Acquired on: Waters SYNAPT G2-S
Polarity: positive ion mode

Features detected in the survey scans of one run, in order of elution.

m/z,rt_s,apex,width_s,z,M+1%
279.096,273,1.7e2,3,-,-
158.012,273,3.0e2,2,-,-
171.149,273,2.4e2,2,-,-
205.163,274,1.4e2,1,-,-
149.023,274,1.3e2,4,-,-
492.286,274,1.7e2,2,-,-
491.285,275,2.4e2,1,-,-
104.993,275,1.5e2,1,-,-
325.213,275,1.4e2,2,-,-
256.965,276,1.8e2,5,-,-
240.232,276,1.7e2,2,-,-
331.716,276,1.4e2,2,-,-
150.112,276,1.8e2,8,-,-
139.123,276,2.2e2,1,-,-
331.215,276,1.8e2,1,-,-
514.295,277,1.3e2,3,-,-
301.284,277,1.7e2,4,-,-
194.117,277,1.9e2,5,-,-
125.108,277,1.8e2,1,-,-
325.213,278,1.9e2,3,-,-
240.230,280,1.3e2,3,-,-
279.093,280,1.9e2,3,-,-
129.102,281,2.2e2,1,-,-
157.976,281,1.6e2,1,-,-
513.310,281,1.5e2,5,-,-
331.211,281,2.1e2,4,-,-
170.129,281,3.0e2,2,-,-
256.964,281,2.4e2,1,-,-
514.295,281,1.5e2,4,-,-
374.317,282,2.4e2,3,-,-
156.076,282,1.3e2,1,-,-
187.128,282,1.6e2,2,-,-
240.232,282,2.6e2,3,-,-
446.268,283,3.1e2,5,-,-
229.050,283,1.4e2,7,-,-
171.112,283,2.0e2,4,-,-
194.118,283,2.1e2,2,-,-
171.149,284,2.9e2,2,-,-
205.162,284,1.8e2,2,-,-
331.214,284,1.6e2,4,-,-
149.022,284,1.9e2,1,-,-
240.230,285,1.7e2,2,-,-
374.317,285,2.1e2,2,-,-
240.232,285,1.9e2,2,-,-
477.260,285,1.8e2,1,-,-
447.270,286,1.5e2,1,-,-
230.249,287,2.0e2,1,-,-
291.133,287,1.9e2,3,-,-
59.061,287,1.6e2,2,-,-
149.024,287,1.9e2,1,-,-
256.965,287,2.2e2,2,-,-
342.720,288,1.8e2,1,-,-
374.315,288,2.6e2,1,-,-
446.263,289,2.3e2,1,-,-
139.123,289,2.1e2,5,-,-
513.312,289,1.5e2,2,-,-
171.113,289,1.8e2,1,-,-
447.273,289,1.4e2,2,-,-
301.286,290,1.5e2,4,-,-
150.113,290,2.0e2,2,-,-
492.281,291,1.5e2,5,-,-
104.071,291,1.7e2,2,-,-
129.103,291,2.3e2,3,-,-
147.010,291,1.5e2,5,-,-
372.331,294,1.7e2,1,-,-
325.214,294,1.5e2,1,-,-
167.153,294,2.6e2,3,-,-
125.108,295,1.4e2,2,-,-
199.180,295,1.8e2,2,-,-
308.706,296,1.6e2,1,-,-
446.266,296,3.1e2,3,-,-
147.011,296,1.6e2,1,-,-
59.061,296,1.6e2,8,-,-
157.975,296,2.0e2,3,-,-
448.255,297,2.5e2,2,-,-
274.181,297,1.7e2,2,-,-
149.024,298,1.5e2,1,-,-
171.148,298,1.9e2,5,-,-
514.293,299,1.6e2,2,-,-
331.213,300,2.2e2,1,-,-
534.257,300,1.3e2,1,-,-
256.966,300,2.6e2,1,-,-
194.118,300,2.2e2,2,-,-
150.112,300,1.8e2,2,-,-
301.283,300,1.6e2,6,-,-
325.213,301,1.6e2,4,-,-
199.179,301,1.5e2,1,-,-
125.107,301,1.4e2,2,-,-
463.247,302,1.7e2,1,-,-
167.154,302,3.1e2,2,-,-
432.204,303,1.5e2,2,-,-
240.232,303,2.5e2,2,1,22
448.261,304,2.0e2,2,-,-
199.180,304,1.3e2,4,-,-
331.212,306,2.2e2,2,-,-
279.092,307,2.7e2,1,-,-
175.625,307,2.8e2,3,-,-
194.117,307,1.7e2,4,-,-
338.971,308,1.4e2,1,-,-
374.316,308,2.8e2,2,-,-
301.283,308,1.7e2,7,-,-
59.061,308,1.4e2,2,-,-
492.281,309,1.9e2,1,-,-
167.154,309,2.3e2,3,-,-
338.966,310,1.4e2,2,-,-
491.271,310,2.8e2,2,-,-
301.288,310,1.5e2,1,-,-
477.263,310,1.5e2,3,-,-
199.180,311,1.4e2,3,-,-
492.276,311,1.3e2,4,-,-
448.255,311,2.1e2,6,-,-
558.315,311,1.6e2,3,-,-
421.234,311,1.4e2,2,-,-
150.113,312,1.6e2,4,-,-
279.092,312,2.5e2,4,-,-
492.284,312,1.8e2,4,-,-
59.061,312,1.4e2,3,-,-
139.122,312,3.0e2,1,-,-
514.293,313,1.6e2,3,-,-
342.720,313,1.5e2,2,-,-
175.627,313,1.6e2,2,-,-
194.117,313,1.8e2,3,-,-
448.262,313,1.4e2,2,-,-
171.149,314,2.9e2,2,-,-
129.102,314,2.1e2,2,-,-
325.212,314,1.6e2,3,-,-
240.232,314,1.8e2,1,-,-
157.974,314,1.4e2,3,-,-
229.049,314,1.9e2,1,-,-
301.285,314,2.2e2,3,-,-
279.095,314,2.1e2,2,-,-
331.214,315,2.0e2,4,-,-
292.138,315,1.7e2,2,-,-
239.147,315,1.6e2,2,-,-
256.965,316,1.6e2,2,-,-
230.248,316,1.6e2,2,-,-
129.103,316,2.2e2,2,-,-
205.162,316,1.5e2,1,-,-
342.719,317,1.4e2,2,-,-
279.092,317,1.4e2,1,-,-
240.233,317,3.1e2,4,-,-
229.050,317,1.5e2,3,-,-
477.262,317,1.5e2,2,-,-
331.213,317,2.1e2,3,-,-
365.210,318,1.3e2,4,-,-
279.095,318,2.7e2,3,-,-
374.320,318,1.9e2,3,-,-
199.179,320,1.8e2,4,-,-
448.255,321,2.1e2,2,-,-
205.162,321,1.5e2,3,-,-
446.271,321,1.9e2,2,-,-
447.271,321,1.9e2,1,-,-
279.093,321,1.9e2,3,-,-
491.284,321,1.9e2,1,-,-
256.965,322,1.9e2,4,-,-
187.127,322,1.7e2,2,-,-
59.061,322,1.6e2,2,-,-
374.323,322,1.9e2,1,-,-
492.280,322,1.6e2,7,-,-
129.102,322,2.4e2,2,-,-
121.098,323,1.4e2,1,-,-
111.092,324,2.8e2,3,-,-
139.123,324,2.4e2,4,-,-
447.266,324,1.4e2,2,-,-
301.285,325,2.5e2,2,-,-
447.274,325,1.7e2,1,-,-
150.113,325,2.4e2,2,-,-
344.278,326,1.8e2,1,-,-
514.292,327,2.0e2,1,-,-
477.264,327,1.5e2,2,-,-
448.254,327,1.9e2,4,-,-
448.259,328,1.4e2,2,-,-
167.154,329,2.8e2,5,-,-
194.118,329,2.0e2,1,-,-
446.269,329,2.5e2,4,-,-
301.285,330,2.0e2,7,-,-
331.212,330,2.8e2,1,-,-
153.139,330,1.4e2,3,-,-
157.975,331,2.0e2,3,-,-
104.071,331,1.6e2,3,-,-
59.061,333,1.8e2,5,-,-
388.181,333,1.3e2,5,-,-
446.264,333,3.0e2,1,-,-
139.123,334,2.2e2,5,-,-
187.126,334,1.5e2,4,-,-
492.279,334,1.9e2,6,-,-
98.962,334,1.5e2,2,-,-
111.091,334,2.9e2,2,-,-
240.232,334,2.1e2,3,-,-
198.160,334,1.5e2,1,-,-
274.181,334,1.4e2,2,-,-
331.216,334,2.4e2,1,-,-
171.112,334,2.4e2,1,-,-
171.149,334,2.3e2,2,-,-
150.113,334,1.7e2,2,-,-
325.210,334,1.6e2,6,-,-
514.292,335,1.4e2,2,-,-
124.025,335,1.5e2,1,-,-
448.253,335,1.9e2,4,-,-
147.010,335,1.3e2,2,-,-
331.213,335,2.8e2,1,-,-
129.102,336,2.0e2,2,-,-
59.060,337,1.4e2,1,-,-
374.316,337,3.1e2,2,-,-
463.246,337,1.5e2,1,-,-
388.177,338,1.4e2,2,-,-
301.285,338,2.1e2,1,-,-
374.321,338,1.8e2,2,-,-
147.011,339,1.4e2,2,-,-
256.965,339,2.2e2,3,-,-
513.310,339,1.3e2,4,-,-
205.163,340,2.1e2,2,-,-
171.149,340,2.6e2,2,-,-
199.181,341,1.4e2,2,-,-
171.149,341,2.0e2,3,-,-
240.228,341,1.4e2,1,-,-
492.275,342,1.8e2,3,-,-
448.255,342,2.2e2,2,-,-
130.065,342,1.7e2,1,-,-
104.071,342,1.6e2,1,-,-
149.024,342,1.4e2,3,-,-
240.234,343,2.2e2,2,-,-
513.311,343,1.8e2,1,-,-
514.291,343,1.4e2,4,-,-
477.262,344,1.6e2,2,-,-
170.132,344,1.4e2,3,-,-
129.102,344,2.0e2,1,-,-
256.964,344,1.7e2,3,-,-
153.139,344,1.4e2,3,-,-
279.093,344,1.9e2,2,-,-
194.117,344,1.8e2,4,-,-
171.149,344,2.8e2,2,-,-
432.206,344,1.3e2,3,-,-
139.123,346,2.6e2,3,-,-
59.061,346,1.8e2,5,-,-
301.286,347,1.7e2,3,-,-
274.179,347,1.6e2,1,-,-
125.107,347,1.5e2,3,-,-
331.213,348,2.2e2,2,-,-
388.174,348,1.4e2,2,-,-
448.256,348,2.9e2,2,-,-
129.102,348,2.2e2,1,-,-
463.247,349,1.5e2,4,-,-
279.091,350,1.5e2,3,-,-
129.102,351,2.2e2,2,-,-
513.310,351,1.4e2,1,-,-
256.965,351,2.0e2,2,-,-
448.249,351,1.4e2,3,-,-
167.154,351,2.3e2,1,-,-
149.024,352,1.7e2,2,-,-
514.292,353,1.4e2,1,-,-
301.284,353,1.4e2,3,-,-
150.112,353,2.0e2,2,-,-
175.627,354,1.8e2,3,-,-
331.716,354,1.5e2,1,-,-
171.150,354,3.1e2,2,-,-
147.011,354,1.9e2,3,-,-
279.093,354,2.1e2,1,-,-
171.112,354,2.1e2,1,-,-
157.974,355,1.5e2,2,-,-
331.214,355,2.4e2,2,-,-
199.182,355,1.7e2,2,-,-
301.286,356,1.8e2,3,-,-
342.724,356,1.5e2,2,-,-
447.269,356,1.7e2,1,-,-
124.024,356,1.7e2,2,-,-
446.267,357,3.1e2,3,-,-
291.134,357,2.2e2,1,-,-
534.253,357,1.7e2,1,-,-
448.253,357,2.0e2,3,-,-
194.116,357,1.5e2,5,-,-
104.070,359,1.3e2,3,-,-
279.094,359,1.8e2,3,-,-
125.107,360,2.0e2,2,-,-
171.112,360,2.5e2,1,-,-
301.284,361,2.1e2,5,-,-
447.269,361,1.9e2,1,-,-
256.965,361,1.8e2,1,-,-
124.025,361,1.4e2,3,-,-
240.232,362,2.2e2,3,-,-
129.102,362,2.0e2,3,-,-
492.276,362,1.3e2,1,-,-
446.263,362,2.1e2,1,-,-
447.261,362,1.6e2,2,-,-
301.290,362,1.6e2,1,-,-
139.123,362,2.3e2,4,-,-
325.212,362,2.5e2,2,-,-
279.092,362,2.2e2,4,-,-
171.150,363,2.2e2,2,-,-
192.159,363,1.3e2,2,-,-
374.309,364,1.8e2,1,-,-
492.282,364,1.7e2,2,-,-
147.011,364,1.7e2,1,-,-
194.116,365,1.9e2,2,-,-
448.254,365,1.7e2,2,-,-
171.149,366,2.9e2,2,-,-
187.126,366,1.6e2,2,-,-
139.124,366,1.4e2,2,-,-
365.206,366,1.4e2,1,-,-
301.286,366,1.5e2,3,-,-
199.181,366,1.3e2,1,-,-
175.625,367,2.1e2,1,-,-
149.023,367,1.4e2,5,-,-
256.963,367,1.7e2,1,-,-
150.113,368,2.2e2,1,-,-
59.060,368,1.8e2,2,-,-
240.231,368,1.5e2,4,-,-
111.092,370,2.7e2,1,-,-
558.321,370,1.3e2,5,-,-
139.123,371,2.5e2,7,-,-
171.113,373,1.9e2,5,-,-
400.232,373,1.9e2,1,-,-
448.253,374,2.3e2,5,-,-
240.232,374,1.7e2,4,-,-
448.258,374,2.6e2,1,-,-
514.294,374,1.4e2,2,-,-
477.262,375,1.4e2,2,-,-
492.281,376,2.5e2,3,-,-
194.117,376,2.1e2,2,-,-
240.232,376,2.4e2,1,-,-
199.182,376,1.8e2,2,-,-
129.102,377,2.4e2,4,-,-
150.112,377,1.9e2,2,-,-
171.151,377,3.0e2,1,-,-
331.210,377,1.6e2,1,-,-
279.093,377,1.8e2,2,-,-
194.117,378,2.2e2,2,-,-
477.261,378,1.4e2,4,-,-
558.320,379,1.4e2,3,-,-
150.113,379,1.8e2,5,-,-
187.126,379,1.6e2,8,-,-
171.150,379,2.5e2,2,-,-
301.284,380,1.7e2,3,-,-
157.975,380,2.0e2,2,-,-
513.305,380,1.8e2,1,-,-
199.179,381,1.6e2,2,-,-
491.284,381,1.9e2,2,-,-
256.963,381,1.8e2,4,-,-
104.071,381,1.4e2,5,-,-
59.061,382,1.4e2,3,-,-
194.116,382,1.6e2,1,-,-
394.293,383,1.5e2,1,-,-
279.091,383,2.1e2,3,-,-
448.252,386,1.7e2,5,-,-
256.966,386,1.5e2,3,-,-
194.117,386,1.9e2,1,-,-
240.233,386,1.5e2,8,-,-
124.025,387,1.7e2,2,-,-
331.213,387,2.4e2,1,2,59
167.154,388,2.0e2,7,-,-
448.259,388,1.6e2,2,-,-
150.112,388,2.1e2,2,-,-
301.677,388,2.0e2,1,-,-
240.231,389,2.2e2,1,-,-
325.210,389,1.5e2,2,-,-
514.294,389,1.7e2,1,-,-
230.248,390,1.7e2,3,-,-
170.128,391,3.1e2,3,-,-
171.112,391,1.7e2,2,-,-
325.211,391,1.4e2,2,-,-
256.964,391,1.9e2,2,-,-
240.232,392,1.8e2,4,-,-
279.091,392,2.5e2,2,-,-
492.280,393,2.2e2,2,-,-
447.268,393,1.5e2,3,-,-
446.266,393,3.0e2,5,-,-
199.179,394,2.0e2,1,-,-
171.112,394,1.9e2,2,-,-
198.161,394,1.5e2,2,-,-
325.212,394,2.0e2,3,-,-
150.113,395,1.4e2,2,-,-
448.254,395,2.2e2,2,-,-
449.256,395,1.8e2,2,-,-
194.116,395,1.8e2,3,-,-
149.023,395,1.4e2,3,-,-
167.154,396,2.4e2,2,-,-
342.723,397,1.4e2,1,-,-
59.061,397,1.8e2,4,-,-
139.123,399,2.3e2,2,-,-
124.024,399,1.4e2,3,-,-
156.078,399,1.3e2,4,-,-
279.094,399,2.4e2,2,-,-
150.113,401,1.6e2,2,-,-
446.276,401,1.5e2,2,-,-
125.107,402,2.5e2,1,-,-
194.119,402,2.0e2,1,-,-
171.113,403,2.0e2,4,-,-
331.213,403,1.8e2,9,-,-
129.102,403,1.8e2,1,-,-
256.965,403,1.5e2,2,-,-
157.975,404,1.9e2,2,-,-
205.162,404,1.4e2,2,-,-
175.625,405,1.3e2,1,-,-
240.235,405,1.3e2,2,-,-
514.294,405,1.3e2,2,-,-
477.264,405,1.4e2,2,-,-
171.149,405,2.5e2,1,-,-
513.309,405,1.6e2,2,-,-
558.320,405,1.3e2,3,-,-
124.025,406,1.8e2,1,-,-
